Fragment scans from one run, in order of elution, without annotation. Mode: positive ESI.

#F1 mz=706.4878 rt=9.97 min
+++ (over 30%): m/z 706.4849
+ (up to 10%): m/z 108.0853	117.0915	163.0667	186.1173	187.1292	238.8212	278.2076	305.8671	397.0333	499.1644	703.5085	704.4879	704.6918

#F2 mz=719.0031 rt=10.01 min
+++ (over 30%): m/z 108.0890	213.1330	247.8304	281.8689	383.1413	439.2074	458.3260	545.3178	551.3363	583.3831	664.4601	710.5030	715.7452	716.4918

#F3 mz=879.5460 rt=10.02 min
+++ (over 30%): m/z 217.1039
++ (10 to 30%): m/z 840.3292	875.9291	877.2895
+ (up to 10%): m/z 123.0379	250.9469	261.1377	282.9468	393.9651	496.8319	684.5506	784.3583	866.9119	876.9294

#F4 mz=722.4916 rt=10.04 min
+++ (over 30%): m/z 685.4377
++ (10 to 30%): m/z 495.2582	551.3325	663.4596	664.4551	686.4432	720.8206
+ (up to 10%): m/z 327.0871	383.1424	439.2012	440.2096	607.3950	719.0139	719.5152

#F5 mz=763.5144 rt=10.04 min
+++ (over 30%): m/z 101.0714
++ (10 to 30%): m/z 157.1211	233.1811	706.1517	706.4810	706.8107	760.5217	761.5333
+ (up to 10%): m/z 325.2383	371.2592	605.9013	699.9782	714.9402	760.4894

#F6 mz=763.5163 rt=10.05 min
+++ (over 30%): m/z 101.0702
++ (10 to 30%): m/z 102.0764	409.2864	706.1512	706.4327	706.8192	721.1584
+ (up to 10%): m/z 120.0824	291.1599	521.4722	619.9017	707.1481	746.6440	761.5206

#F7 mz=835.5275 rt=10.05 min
+++ (over 30%): m/z 173.0769
++ (10 to 30%): m/z 833.2302	833.5695
+ (up to 10%): m/z 174.0762	300.2136	410.7545	423.7909	493.3266	686.4452	706.4688	753.7766	832.0430	832.8895	833.9053

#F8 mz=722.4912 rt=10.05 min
+++ (over 30%): m/z 685.4368
++ (10 to 30%): m/z 439.2054	663.4564	664.4568	686.4362	720.8237
+ (up to 10%): m/z 383.1410	495.2575	551.3267	552.3271	607.3967	665.4609

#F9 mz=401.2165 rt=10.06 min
+++ (over 30%): m/z 352.6787	377.9985	399.3098
++ (10 to 30%): m/z 115.9629	353.1805	353.6753	354.1736	357.9941	367.9980	368.9932	369.9870	378.9983	387.0076
+ (up to 10%): m/z 390.2122

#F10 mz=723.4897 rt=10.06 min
+++ (over 30%): m/z 685.4363
++ (10 to 30%): m/z 663.4575	686.4390
+ (up to 10%): m/z 439.1998	440.2089	495.2679	551.3261	607.3953	664.4644	687.4418	720.8213	721.1594	721.5049

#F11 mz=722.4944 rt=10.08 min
+++ (over 30%): m/z 685.4360
++ (10 to 30%): m/z 663.4562	664.4587	686.4384
+ (up to 10%): m/z 327.0799	383.1427	495.2704	496.2707	551.3342	552.3323	607.3859	608.3907	720.8168

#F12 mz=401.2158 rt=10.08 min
+++ (over 30%): m/z 352.6786	399.3078
++ (10 to 30%): m/z 148.9616	247.9278	324.6565	344.6606	353.6785	378.0060
+ (up to 10%): m/z 119.9465	165.0005	225.9184	345.6886	358.9879	401.2169

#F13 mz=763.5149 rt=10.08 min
+++ (over 30%): m/z 101.0708
++ (10 to 30%): m/z 101.0942	233.1836	387.2267	512.6757	706.1476
+ (up to 10%): m/z 102.0714	175.1301	485.3553	552.1758	706.4942	706.8350	719.2500	763.5115

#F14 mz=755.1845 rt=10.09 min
+++ (over 30%): m/z 755.1813
++ (10 to 30%): m/z 685.4417	753.5427
+ (up to 10%): m/z 137.1032	234.8374	273.1896	518.3410	561.3396	686.9321	705.0102	744.2881	751.5091	752.8770	753.4408

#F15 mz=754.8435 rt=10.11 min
+++ (over 30%): m/z 754.8474
++ (10 to 30%): m/z 115.0741	316.2221	438.7891	740.1306	751.5176	753.1890
+ (up to 10%): m/z 153.0570	198.1204	217.1226	431.7946	453.2945	597.9200	736.1529

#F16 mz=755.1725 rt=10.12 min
+++ (over 30%): m/z 99.0802	173.0792	196.1494	247.8340	253.1002	254.1782	364.2317	397.9384	591.0987	706.4778	751.5004	753.1824	753.4310	753.5253

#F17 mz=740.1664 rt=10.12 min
+++ (over 30%): m/z 740.1735
++ (10 to 30%): m/z 99.0852	188.1426	233.1607	329.6586	351.7090	367.1937	369.1342	582.3924	736.4971	736.8817	737.4991	737.9854	738.5254

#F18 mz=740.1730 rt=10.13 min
+++ (over 30%): m/z 738.5017	740.1670
++ (10 to 30%): m/z 161.1146	305.1268	357.1996	359.2435	396.9733	440.9599	542.1851	577.2717	614.4832	706.0729	716.5203	725.9731

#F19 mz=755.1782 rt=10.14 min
+++ (over 30%): m/z 755.1789
+ (up to 10%): m/z 117.0936	184.0316	248.1691	447.2834	490.3211	533.3738	560.4798	591.4462	679.4677	711.9809	741.1686	751.4984	752.5705

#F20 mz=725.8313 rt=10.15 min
+++ (over 30%): m/z 685.4352	686.4407
++ (10 to 30%): m/z 554.3766	687.4424	723.5029	724.1971	725.8353
+ (up to 10%): m/z 179.1143	195.1469	225.1504	322.7238	495.2715	628.7475	723.6946

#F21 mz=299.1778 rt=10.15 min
+++ (over 30%): m/z 299.1815
++ (10 to 30%): m/z 85.0599	297.1745
+ (up to 10%): m/z 121.0991	227.0003	253.1715	282.2684

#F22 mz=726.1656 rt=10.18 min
+++ (over 30%): m/z 685.4344	686.4393	726.1638
++ (10 to 30%): m/z 257.1566	332.9116	376.8925	397.1816	621.4274	666.4723	709.7112	723.0933	723.6287	723.6900	723.9958

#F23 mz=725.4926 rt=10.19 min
+++ (over 30%): m/z 685.4314	725.4981
++ (10 to 30%): m/z 84.0590	108.0840	215.1506	429.3089	506.5810	543.3486	551.2839	555.0314	663.4748	686.4435	723.4918	723.9803

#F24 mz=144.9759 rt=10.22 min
+++ (over 30%): m/z 121.9660	131.9619
+ (up to 10%): m/z 123.9630

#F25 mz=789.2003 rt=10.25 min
+++ (over 30%): m/z 789.1985
++ (10 to 30%): m/z 87.0441	117.0904	302.2089	411.1907	418.2797	437.7886	493.3196	677.4642	786.5323	787.2276	787.5666
+ (up to 10%): m/z 664.4583	784.8847

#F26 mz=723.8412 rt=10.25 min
+++ (over 30%): m/z 679.4679	685.4348	687.4439	721.4993	721.9085
++ (10 to 30%): m/z 111.1182	203.0608	233.1796	306.9749	371.2529	427.3065	466.3016	525.8520	686.4296

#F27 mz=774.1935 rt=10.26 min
+++ (over 30%): m/z 774.1976
++ (10 to 30%): m/z 99.0762	193.0715	307.9726	309.2407	352.8966	391.1693	489.8220	549.3809	667.7794	758.7346	771.5082	772.5084	772.6873

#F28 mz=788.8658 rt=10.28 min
+++ (over 30%): m/z 788.8749
++ (10 to 30%): m/z 364.2323	683.1252	766.5078
+ (up to 10%): m/z 107.0841	121.9659	181.0774	337.1548	367.1718	402.2459	732.6436	734.5032	764.3810	784.7621

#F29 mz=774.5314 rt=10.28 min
+++ (over 30%): m/z 774.5341
++ (10 to 30%): m/z 101.0957	173.0801	254.1842	278.9325	351.1756	371.7507	380.3091	435.2983	458.3076	624.7574	735.0551	771.5407	772.5407

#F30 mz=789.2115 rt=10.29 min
+++ (over 30%): m/z 789.2065
++ (10 to 30%): m/z 273.2035	583.3593	787.2119
+ (up to 10%): m/z 124.0964	233.8164	279.1171	313.2384	367.2743	383.2583	417.7538	546.4510	720.4292	740.2239

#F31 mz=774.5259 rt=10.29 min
+++ (over 30%): m/z 774.5238
++ (10 to 30%): m/z 117.0913	273.8603	276.7032	453.0120	771.6295
+ (up to 10%): m/z 261.8307	355.2448	402.7681	408.2699	513.3511	527.3672	583.4251	725.8395

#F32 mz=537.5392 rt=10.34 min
+++ (over 30%): m/z 282.2797	537.5364
++ (10 to 30%): m/z 281.2938	283.2816	299.3092
+ (up to 10%): m/z 113.0782	133.9713	135.0039	179.0688	196.1294	293.1157	336.8121	439.2015	452.7883

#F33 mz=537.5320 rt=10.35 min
+++ (over 30%): m/z 282.2788	537.5336
++ (10 to 30%): m/z 281.2981	283.2837	299.3040
+ (up to 10%): m/z 173.0813	219.0091	255.2491	463.2778	489.8008	503.8534	515.9913	535.2582	535.3076

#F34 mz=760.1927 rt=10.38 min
+++ (over 30%): m/z 101.0984	102.0735	122.0710	228.9781	234.8380	239.1001	247.0937	460.2927	691.1207	696.3595	701.3006	757.6913	758.3263	760.1964

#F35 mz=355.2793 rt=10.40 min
+++ (over 30%): m/z 355.2831
++ (10 to 30%): m/z 353.3503
+ (up to 10%): m/z 123.0318	175.1324	187.0607	188.8769	219.9175	252.1374	283.2024	285.8133	294.0921	308.1717	339.1940	353.1248

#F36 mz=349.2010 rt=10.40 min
+++ (over 30%): m/z 127.1489	163.0810	173.0684	195.0047	233.1518	237.0961	249.1091	303.1261	307.9572	347.1734

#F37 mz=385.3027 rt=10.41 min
+++ (over 30%): m/z 101.0629	221.1145	279.1577	383.1982	383.2791
++ (10 to 30%): m/z 132.9804	173.0054	181.0783	216.9623	262.9720	263.1214	327.1263	363.0238	365.2073

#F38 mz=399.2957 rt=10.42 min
+++ (over 30%): m/z 115.9638	117.9619	357.9931	368.0027	377.9953	379.0045
++ (10 to 30%): m/z 151.9840	159.0174	243.9047	366.9793	369.0048	369.2062	387.0065	397.2764

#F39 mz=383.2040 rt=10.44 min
+++ (over 30%): m/z 81.0322	123.0447	125.0580	165.0858	181.0860	196.0665	201.0075	220.9947	253.1012	316.8828	323.1609	338.8315	354.9747	381.1853

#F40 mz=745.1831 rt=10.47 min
+++ (over 30%): m/z 745.1783
++ (10 to 30%): m/z 117.0879	247.1591	321.9790	378.9781	687.1517	743.5207
+ (up to 10%): m/z 123.0424	253.1264	351.2458	606.3951	620.4088	737.5126	741.6935

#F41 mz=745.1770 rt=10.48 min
+++ (over 30%): m/z 745.1756
++ (10 to 30%): m/z 179.0646	207.1061	209.0779	329.2135	343.1808	351.2120	409.2660	411.2014	468.3150	554.3694	568.9357	742.6838	743.0177

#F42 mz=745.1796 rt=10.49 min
+++ (over 30%): m/z 745.1815
+ (up to 10%): m/z 95.0878	132.9866	175.1346	278.1360	344.8979	395.0208	467.2852	562.3812	597.4128	724.5107	742.7002	743.3763	743.5139
